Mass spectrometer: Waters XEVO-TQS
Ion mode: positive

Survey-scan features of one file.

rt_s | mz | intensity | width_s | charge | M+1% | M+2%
70 | 239.818 | 1.8e7 | 178 | - | - | -
70 | 334.756 | 1.6e7 | 73 | - | - | -
70 | 362.794 | 1.5e7 | 197 | - | - | -
73 | 542.158 | 1.8e7 | 181 | - | - | -
79 | 570.771 | 1.4e7 | 63 | - | - | -
79 | 334.820 | 1.3e7 | 22 | - | - | -
82 | 535.629 | 1.4e7 | 35 | - | - | -
82 | 570.835 | 1.2e7 | 35 | - | - | -
85 | 139.625 | 1.5e7 | 35 | - | - | -
85 | 140.265 | 1.5e7 | 44 | - | - | -
85 | 349.223 | 1.3e7 | 41 | - | - | -
89 | 535.565 | 1.3e7 | 51 | - | - | -
95 | 139.689 | 1.7e7 | 51 | - | - | -
95 | 325.985 | 1.4e7 | 80 | - | - | -
95 | 488.005 | 1.2e7 | 35 | - | - | -
98 | 240.586 | 1.4e7 | 76 | - | - | -
98 | 268.562 | 1.3e7 | 22 | - | - | -
98 | 349.031 | 1.2e7 | 44 | - | - | -
104 | 541.902 | 1.4e7 | 51 | - | - | -
104 | 536.205 | 1.1e7 | 41 | - | - | -
108 | 349.095 | 1.3e7 | 47 | - | - | -
108 | 334.820 | 1.1e7 | 68 | - | - | -
111 | 239.754 | 1.3e7 | 115 | - | - | -
111 | 325.921 | 1.1e7 | 38 | - | - | -
117 | 303.644 | 2.3e7 | 175 | - | - | -
117 | 401.907 | 1.1e7 | 25 | - | - | -
117 | 612.377 | 1.0e7 | 32 | - | - | -
120 | 326.626 | 1.3e7 | 57 | - | - | -
127 | 761.131 | 2.1e7 | 93 | - | - | -
127 | 686.627 | 1.4e7 | 68 | - | - | -
127 | 757.291 | 1.4e7 | 25 | - | - | -
127 | 687.267 | 1.1e7 | 22 | - | - | -
130 | 760.555 | 2.5e7 | 74 | - | - | -
130 | 760.875 | 2.1e7 | 112 | - | - | -
130 | 761.195 | 1.9e7 | 96 | - | - | -
130 | 761.259 | 1.6e7 | 58 | - | - | -
130 | 761.323 | 1.6e7 | 55 | - | - | -
130 | 834.738 | 1.4e7 | 55 | - | - | -
130 | 834.802 | 1.4e7 | 49 | - | - | -
130 | 762.027 | 1.4e7 | 19 | - | - | -
130 | 835.122 | 1.3e7 | 49 | - | - | -
130 | 687.139 | 1.3e7 | 74 | - | - | -
130 | 761.387 | 1.3e7 | 49 | - | - | -
130 | 835.250 | 1.2e7 | 25 | - | - | -
146 | 687.203 | 1.4e7 | 25 | - | - | -
146 | 761.579 | 1.4e7 | 22 | - | - | -
146 | 761.835 | 1.2e7 | 28 | - | - | -
146 | 761.643 | 1.0e7 | 22 | - | - | -
149 | 831.346 | 1.6e7 | 55 | - | - | -
149 | 570.643 | 1.3e7 | 87 | - | - | -
149 | 570.323 | 1.3e7 | 121 | - | - | -
149 | 401.971 | 1.1e7 | 39 | - | - | -
152 | 570.387 | 1.4e7 | 112 | - | - | -
155 | 516.682 | 1.3e7 | 61 | - | - | -
155 | 516.746 | 1.1e7 | 39 | - | - | -
158 | 570.515 | 1.5e7 | 124 | - | - | -
158 | 349.095 | 1.4e7 | 49 | - | - | -
158 | 348.967 | 1.1e7 | 23 | - | - | -
158 | 542.670 | 1.1e7 | 30 | - | - | -
161 | 570.003 | 1.1e7 | 26 | - | - | -
165 | 460.352 | 1.4e7 | 128 | - | - | -
165 | 349.223 | 1.3e7 | 42 | - | - | -
165 | 371.052 | 1.1e7 | 20 | - | - | -
165 | 392.945 | 1.0e7 | 20 | - | - | -
169 | 349.159 | 1.5e7 | 33 | - | - | -
169 | 393.073 | 1.0e7 | 30 | - | - | -
172 | 349.031 | 1.3e7 | 39 | - | - | -
172 | 415.030 | 1.1e7 | 13 | - | - | -
178 | 139.753 | 2.6e7 | 45 | - | - | -
178 | 268.754 | 1.2e7 | 36 | - | - | -
178 | 180.919 | 1.1e7 | 26 | - | - | -
178 | 180.983 | 1.1e7 | 26 | - | - | -
181 | 269.010 | 1.1e7 | 33 | - | - | -
181 | 348.903 | 1.0e7 | 19 | - | - | -
185 | 139.945 | 2.6e7 | 49 | - | - | -
185 | 140.201 | 2.5e7 | 45 | - | - | -
185 | 778.861 | 1.3e7 | 22 | - | - | -
185 | 268.946 | 1.2e7 | 26 | - | - | -
185 | 181.175 | 1.1e7 | 26 | - | - | -
185 | 779.053 | 1.1e7 | 19 | - | - | -
185 | 348.839 | 1.1e7 | 33 | - | - | -
185 | 268.818 | 1.1e7 | 26 | - | - | -
185 | 780.845 | 1.1e7 | 26 | - | - | -
185 | 778.477 | 1.0e7 | 13 | - | - | -
185 | 779.629 | 1.0e7 | 19 | - | - | -
188 | 140.265 | 2.2e7 | 45 | - | - | -
188 | 139.625 | 1.9e7 | 42 | - | - | -
188 | 778.669 | 1.3e7 | 22 | - | - | -
188 | 778.733 | 1.3e7 | 19 | - | - | -
188 | 778.925 | 1.2e7 | 22 | - | - | -
188 | 269.074 | 1.2e7 | 30 | - | - | -
188 | 181.047 | 1.2e7 | 22 | - | - | -
188 | 145.003 | 1.1e7 | 19 | - | - | -
188 | 779.117 | 1.1e7 | 22 | - | - | -
188 | 779.949 | 1.1e7 | 16 | - | - | -
188 | 268.690 | 1.0e7 | 26 | - | - | -
194 | 570.131 | 1.5e7 | 93 | - | - | -
194 | 570.579 | 1.4e7 | 83 | - | - | -
194 | 460.608 | 1.1e7 | 98 | - | - | -
197 | 834.226 | 2.6e7 | 28 | - | - | -
